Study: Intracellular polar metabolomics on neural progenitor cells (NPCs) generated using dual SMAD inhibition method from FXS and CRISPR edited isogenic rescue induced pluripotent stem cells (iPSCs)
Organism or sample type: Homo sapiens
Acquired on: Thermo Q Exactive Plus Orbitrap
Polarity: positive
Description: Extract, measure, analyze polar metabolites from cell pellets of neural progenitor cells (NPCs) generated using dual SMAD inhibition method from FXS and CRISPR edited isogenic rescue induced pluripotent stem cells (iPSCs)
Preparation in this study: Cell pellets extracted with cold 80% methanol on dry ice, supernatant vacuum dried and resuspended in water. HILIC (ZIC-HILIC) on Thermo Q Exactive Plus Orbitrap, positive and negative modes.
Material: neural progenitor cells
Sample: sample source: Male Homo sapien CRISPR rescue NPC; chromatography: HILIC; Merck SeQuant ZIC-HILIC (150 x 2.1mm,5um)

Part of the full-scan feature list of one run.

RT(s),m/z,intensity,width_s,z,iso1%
26,105.103,2.7e6,32,-,-
30,88.076,4.4e6,13,-,-
38,88.076,4.4e6,14,-,-
39,105.103,2.6e6,13,-,-
53,130.159,1.3e7,38,1,0
55,131.162,1.2e6,35,1,4
55,90.092,1.1e6,14,-,-
68,113.108,1.9e6,92,-,-
68,104.071,1.2e6,13,-,-
69,72.081,7.7e5,58,-,-
79,72.081,7.9e5,12,-,-
82,127.123,5.0e6,68,-,-
82,104.107,4.4e6,59,-,-
82,90.092,1.4e6,52,-,-
92,73.077,8.5e5,105,-,-
94,127.123,4.1e6,26,-,-
94,237.196,1.0e6,40,-,-
97,105.103,2.9e6,50,-,-
98,88.076,4.8e6,35,-,-
98,131.118,1.2e6,94,-,-
98,72.081,7.7e5,20,-,-
98,98.072,7.0e5,107,-,-
104,171.113,2.7e6,29,-,-
104,104.071,1.7e6,33,-,-
104,138.103,7.1e5,37,-,-
107,339.289,6.4e6,7,1,23
107,792.574,9.2e5,7,1,46
108,788.544,1.6e6,7,1,45
108,790.558,8.3e5,9,1,47
108,627.534,7.5e5,7,1,48
110,663.453,2.0e6,7,1,46
110,84.508,8.7e5,16,-,-
110,680.480,8.0e5,7,1,45
111,744.553,1.6e6,10,1,46
111,430.380,9.3e5,9,1,38
111,716.522,7.5e5,11,1,45
113,810.599,2.4e6,11,1,50
113,812.614,2.1e6,13,1,46
113,808.584,1.3e6,11,1,53
114,760.584,4.4e7,17,1,44
114,786.599,2.9e7,16,1,48
114,758.569,2.9e7,13,1,44
114,732.553,2.9e7,16,1,44
114,784.584,8.5e6,13,1,51
114,756.553,2.8e6,11,1,44
114,84.509,2.1e6,16,-,-
114,746.605,2.1e6,19,1,44
114,782.568,1.9e6,11,1,55
114,84.285,1.5e6,10,-,-
114,81.394,1.5e6,14,-,-
114,87.400,1.5e6,10,-,-
114,184.073,1.5e6,20,-,-
114,84.620,9.4e5,17,-,-
114,718.574,8.6e5,17,1,52
114,814.629,8.4e5,19,1,49
114,744.589,8.4e5,16,1,48
115,730.537,5.2e6,14,1,47
115,706.538,4.1e6,17,1,42
115,704.522,2.6e6,13,1,43
117,393.285,3.8e6,10,1,24
117,376.259,2.6e6,9,1,21
117,776.579,7.5e5,14,1,44
118,415.211,9.3e5,11,1,21
120,387.180,1.3e7,10,1,23
120,404.206,4.4e6,10,1,22
120,432.238,2.2e6,11,1,30
121,105.070,2.2e6,10,1,9
121,267.122,1.1e6,10,1,13
121,121.065,8.9e5,10,-,-
125,240.180,1.1e8,9,1,11
125,284.206,4.0e7,9,1,13
125,103.076,9.4e6,6,1,6
125,703.574,4.7e6,17,1,43
125,267.180,3.0e6,9,-,-
125,575.351,1.3e6,9,2,48
125,268.212,7.3e5,9,-,-
127,223.154,3.1e7,9,1,10
127,465.285,9.8e6,13,2,52
127,487.298,8.6e6,11,2,48
127,509.312,5.8e6,11,2,55
127,147.101,4.1e6,9,1,8
127,531.324,3.8e6,10,2,63
127,553.337,2.2e6,10,2,59
127,467.301,1.9e6,10,2,43
127,956.562,1.5e6,11,1,39
127,489.314,1.3e6,10,2,46
127,434.759,8.9e5,10,2,56
127,511.328,7.9e5,10,2,38
127,480.308,6.8e5,10,-,-
128,443.272,1.2e7,10,2,38
128,421.259,9.8e6,11,2,44
128,868.510,4.4e6,11,1,42
128,423.275,3.0e6,11,2,42
128,912.536,2.8e6,10,1,50
128,401.261,2.6e6,11,2,43
128,784.488,2.5e6,13,1,42
128,445.288,2.2e6,10,2,54
128,379.248,1.9e6,11,2,52
128,412.746,1.5e6,11,2,46
128,536.660,9.3e5,17,-,-
128,872.540,9.0e5,13,1,48
128,74.767,7.9e5,7,-,-
128,72.266,7.9e5,6,-,-
128,79.659,7.7e5,6,-,-
128,84.495,6.8e5,6,-,-
128,829.518,6.8e5,9,-,-
130,780.458,7.4e6,11,1,42
130,736.432,6.8e6,13,1,42
130,399.246,5.8e6,13,2,38
130,824.484,5.5e6,13,1,46
130,696.437,4.6e6,11,1,33
130,740.462,3.9e6,10,1,36
130,615.713,2.9e6,17,1,27
130,892.538,2.1e6,11,2,85
130,390.732,1.9e6,11,2,43
130,377.233,1.8e6,11,2,43
130,572.690,1.5e6,16,-,-
130,77.213,9.0e5,7,-,-
130,368.719,8.5e5,13,2,49
131,804.486,1.3e7,16,2,77
131,557.011,9.1e6,17,3,80
131,826.499,9.0e6,16,2,73
131,692.405,6.1e6,11,1,35
131,601.037,4.7e6,17,3,94
131,652.411,3.8e6,11,1,34
131,870.525,3.5e6,16,2,77
131,630.723,1.9e6,19,3,63
131,914.550,1.4e6,11,2,58
131,84.551,8.9e5,13,-,-
131,496.339,8.1e5,11,-,-
131,522.320,7.1e5,19,-,-
133,716.434,3.3e7,16,2,73
133,738.447,2.8e7,16,2,76
133,760.460,2.3e7,16,2,81
133,782.473,1.7e7,17,2,80
133,542.336,9.5e6,17,3,77
133,571.687,7.4e6,17,3,89
133,512.985,6.0e6,17,3,73
133,586.362,5.8e6,17,3,92
133,498.310,3.7e6,19,3,73
133,648.379,3.4e6,14,1,36
133,608.385,2.0e6,11,1,31
133,483.634,2.0e6,16,3,63
133,79.603,1.7e6,14,-,-
133,82.049,1.4e6,14,-,-
133,77.213,1.3e6,11,-,-
133,79.659,1.2e6,13,-,-
133,641.881,1.1e6,11,2,58
133,645.063,1.1e6,19,3,118
133,84.495,1.1e6,13,-,-
133,82.105,1.0e6,13,-,-
133,507.309,9.7e5,10,3,66
133,551.336,8.5e5,13,3,93
133,86.941,8.1e5,11,-,-
133,536.995,8.0e5,19,-,-
133,468.959,7.0e5,14,3,75
134,694.421,3.6e7,16,2,69
134,672.408,3.6e7,17,2,68
134,848.512,5.1e6,16,2,81
134,74.712,1.9e6,14,-,-
134,604.353,1.8e6,14,1,51
134,564.359,1.4e6,10,1,32
134,597.855,1.1e6,13,-,-
134,619.869,9.8e5,13,2,68
134,560.327,9.2e5,16,1,33
134,663.894,7.7e5,16,2,90
134,893.541,7.5e5,14,2,59
135,650.395,3.5e7,16,2,62
135,628.382,3.1e7,16,2,63
135,527.660,7.4e6,19,3,89
135,616.047,2.6e6,19,3,70
135,77.158,1.8e6,16,-,-
135,72.266,1.8e6,14,-,-
135,74.767,1.2e6,11,-,-
135,72.322,1.0e6,13,-,-
135,520.333,7.4e5,14,-,-
135,253.164,7.1e5,10,-,-
135,476.306,7.0e5,62,-,-
137,606.369,2.5e7,16,2,60
137,584.356,1.8e7,16,2,65
137,562.343,1.3e7,16,2,54
137,209.138,8.5e6,9,1,10
137,518.317,4.9e6,13,2,63
137,553.828,1.0e6,13,2,52
137,226.165,9.4e5,9,-,-
137,659.738,8.4e5,14,3,98
137,521.985,8.2e5,21,-,-
137,752.448,7.8e5,11,-,-
137,516.302,6.9e5,10,-,-
138,540.330,8.8e6,14,2,51
138,575.842,1.0e6,16,2,49
140,496.304,3.2e6,10,2,38
141,165.112,3.7e6,9,1,9
141,474.290,1.2e6,14,2,61
145,302.196,8.1e5,7,-,-
150,195.123,1.1e6,102,-,-
154,114.092,7.7e6,11,1,7
154,372.222,7.5e5,53,-,-
154,520.508,7.0e5,37,1,31
170,86.097,1.9e6,80,1,7
